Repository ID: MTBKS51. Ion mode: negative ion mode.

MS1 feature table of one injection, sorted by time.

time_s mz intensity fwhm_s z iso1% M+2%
110 102.947 1.0e1 3 - - -
110 120.996 1.0e1 6 - - -
111 331.945 1.0e1 4 - - -
111 389.044 2.7e1 4 - - -
111 114.950 4.1e0 4 - - -
112 308.020 1.9e1 4 - - -
112 436.038 1.6e1 3 - - -
112 469.116 1.4e1 5 - - -
112 309.127 2.2e1 6 - - -
113 619.036 7.1e0 4 - - -
113 229.019 4.1e0 4 - - -
113 635.104 2.4e1 4 - - -
113 763.030 7.1e0 4 - - -
113 304.072 6.1e0 3 - - -
113 161.905 4.1e0 3 - - -
114 172.956 1.3e1 3 - - -
114 272.097 1.0e1 4 - - -
114 565.061 1.7e1 4 - - -
115 326.113 3.7e1 3 - - -
115 406.066 2.9e1 4 - - -
115 709.105 2.3e1 5 - - -
116 405.080 3.2e1 3 - - -
116 102.949 1.1e1 6 - - -
117 1241.393 2.6e1 4 - - -
117 162.896 9.1e0 3 - - -
117 101.026 3.0e0 6 - - -
117 341.115 1.9e1 4 - - -
117 134.864 6.1e0 4 - - -
118 178.048 3.0e1 4 - - -
118 130.086 2.9e1 4 - - -
118 260.025 1.6e1 3 - - -
118 113.027 1.4e1 4 - - -
118 1007.819 1.0e1 3 - - -
119 388.044 3.7e1 9 - - -
119 152.896 1.0e1 3 - - -
119 134.985 8.1e0 6 - - -
119 128.037 6.1e0 3 - - -
119 480.055 8.1e0 5 - - -
120 1059.335 1.4e1 4 - - -
120 183.015 1.5e1 6 - - -
121 105.936 3.1e0 5 - - -
121 137.007 4.1e1 6 - - -
121 113.023 1.2e1 6 - - -
121 206.974 7.0e0 3 - - -
122 613.149 1.5e1 3 - - -
122 1547.504 1.1e1 5 - - -
122 103.919 7.1e0 6 - - -
123 1313.904 2.2e1 4 - - -
123 130.086 3.6e1 2 - - -
124 102.952 1.2e1 6 - - -
124 1160.345 1.1e1 4 - - -
124 1079.324 1.5e1 6 - - -
124 1386.425 1.2e1 5 - - -
124 1620.452 6.1e0 4 - - -
125 1191.381 2.2e1 5 1 66 -
125 360.020 1.6e1 7 - - -
125 183.015 1.3e1 11 - - -
125 1466.945 1.0e1 5 - - -
125 1385.897 9.1e0 4 - - -
126 116.926 1.8e1 9 - - -
126 582.165 1.5e1 7 - - -
126 152.905 7.1e0 3 - - -
126 645.186 3.6e1 4 - - -
126 613.127 1.2e1 6 - - -
126 159.893 6.1e0 6 - - -
127 1773.019 7.1e0 3 - - -
127 540.061 4.1e0 6 - - -
127 162.978 6.1e0 6 - - -
129 102.950 1.2e1 5 - - -
129 178.976 8.1e0 5 - - -
129 1619.966 6.1e0 5 - - -
130 452.042 1.0e1 5 - - -
131 534.093 2.0e1 5 - - -
131 306.078 1.2e1 4 - - -
131 113.028 1.1e1 7 - - -
131 620.006 1.1e1 5 - - -
131 116.923 1.0e1 6 - - -
132 1773.068 8.1e0 4 - - -
133 161.046 2.9e1 5 - - -
133 359.019 1.1e1 6 - - -
133 206.976 1.0e1 4 - - -
136 863.008 4.4e1 4 - - -
136 897.987 3.9e1 4 - - -
136 1138.185 1.8e1 2 - - -
136 762.123 4.2e1 4 - - -
136 373.669 3.3e1 4 - - -
136 1590.169 2.5e1 3 - - -
137 566.069 4.4e1 5 - - -
137 1137.200 4.1e1 4 - - -
137 1491.205 3.9e1 3 - - -
137 101.025 2.9e1 5 - - -
137 806.149 2.0e1 4 - - -
137 291.996 1.8e1 5 - - -
137 881.962 1.8e1 5 - - -
138 176.006 2.8e1 4 - - -
138 406.060 2.7e1 4 - - -
138 128.931 2.5e1 4 - - -
138 620.895 2.3e1 5 - - -
138 621.903 1.9e1 6 - - -
138 840.014 1.8e1 5 - - -
138 346.816 2.4e1 5 - - -
138 1145.090 1.9e1 4 - - -
138 325.118 1.8e1 3 - - -
138 499.930 1.5e1 5 - - -
139 635.954 4.3e1 5 - - -
139 803.002 3.8e1 4 - - -
139 556.000 3.3e1 4 - - -
139 807.000 2.4e1 3 - - -
140 522.923 3.4e1 5 - - -
140 152.896 2.8e1 6 - - -
140 147.066 2.5e1 3 - - -
140 414.014 2.3e1 3 - - -
140 345.002 1.9e1 4 - - -
141 442.964 3.9e1 5 - - -
141 358.031 2.4e1 6 - - -
141 370.020 5.1e0 5 - - -
142 611.140 3.0e1 10 - - -
144 562.991 3.3e1 4 - - -
144 225.059 1.8e1 3 - - -
144 600.023 7.1e0 4 - - -
145 119.050 1.9e1 2 - - -
145 180.057 1.8e1 4 - - -
145 103.920 9.1e0 5 - - -
146 508.118 7.1e0 3 - - -
147 612.160 8.1e0 4 - - -
147 161.048 2.5e1 3 - - -
148 504.084 2.1e1 3 - - -
148 113.022 1.9e1 3 - - -
148 396.037 2.1e1 4 - - -
148 325.110 5.1e0 5 - - -
149 113.025 7.1e0 2 - - -
151 116.928 2.6e1 27 - - -
151 102.951 2.0e1 4 - - -
151 173.872 5.7e0 5 - - -
152 103.917 8.4e0 4 - - -
152 611.143 2.9e1 8 - - -
152 152.897 1.0e1 4 - - -
154 493.021 3.4e1 5 - - -
155 408.031 3.1e1 3 - - -
155 464.050 2.9e1 3 - - -
155 481.032 2.7e1 3 - - -
155 147.042 2.5e1 4 - - -
155 146.942 1.0e1 7 - - -
155 461.031 3.7e1 4 - - -
155 205.065 1.3e1 4 - - -
155 162.896 9.1e0 5 - - -
155 134.984 8.1e0 4 - - -
158 156.068 1.2e1 4 - - -
158 152.903 1.3e1 5 - - -
159 114.055 2.5e1 4 - - -
159 383.105 9.5e0 3 - - -
159 162.983 6.1e0 5 - - -
160 662.092 3.9e1 3 - - -
160 152.013 2.9e1 2 - - -
160 403.046 2.5e1 3 - - -
160 633.124 1.2e1 4 - - -
160 460.986 8.1e0 4 - - -
160 153.022 3.8e1 2 - - -
160 207.091 3.0e1 2 - - -
160 611.149 1.9e1 6 - - -
160 101.022 1.1e1 3 - - -
161 429.797 3.0e0 4 - - -
161 452.053 4.0e1 3 - - -
161 183.015 1.5e1 16 - - -
162 833.292 2.7e1 4 - - -
162 100.941 5.1e0 2 - - -
163 162.990 8.6e0 5 - - -
164 380.153 2.8e1 3 - - -
165 102.949 1.6e1 6 - - -
165 160.894 5.1e0 7 - - -
165 616.078 5.1e0 5 - - -
165 114.056 3.0e0 3 - - -
166 236.975 1.8e1 5 - - -
166 431.844 3.0e0 4 - - -
167 183.018 1.5e1 4 - - -
167 206.966 9.1e0 3 - - -
168 118.997 7.1e0 5 - - -
169 103.922 8.1e0 9 - - -
169 451.053 3.9e1 4 - - -
169 357.039 3.0e0 3 - - -
170 206.979 9.1e0 5 - - -
170 102.942 9.1e0 4 - - -
171 174.882 4.1e0 5 - - -
171 549.022 4.0e1 4 - - -
171 520.061 3.1e1 4 - - -
171 575.005 2.2e1 3 - - -
171 226.884 1.5e1 4 - - -
171 843.379 5.1e0 3 - - -
172 579.001 3.6e1 5 - - -
172 183.018 1.5e1 7 - - -
172 145.926 4.1e0 6 - - -
173 412.014 1.1e1 3 - - -
173 446.079 1.7e1 4 - - -
173 438.049 1.4e1 4 - - -
173 306.080 6.1e0 3 - - -
174 134.992 9.1e0 3 - - -
174 173.878 9.1e0 4 - - -
174 388.052 7.1e0 3 - - -
176 385.117 2.6e1 5 - - -
176 102.949 1.8e1 7 - - -
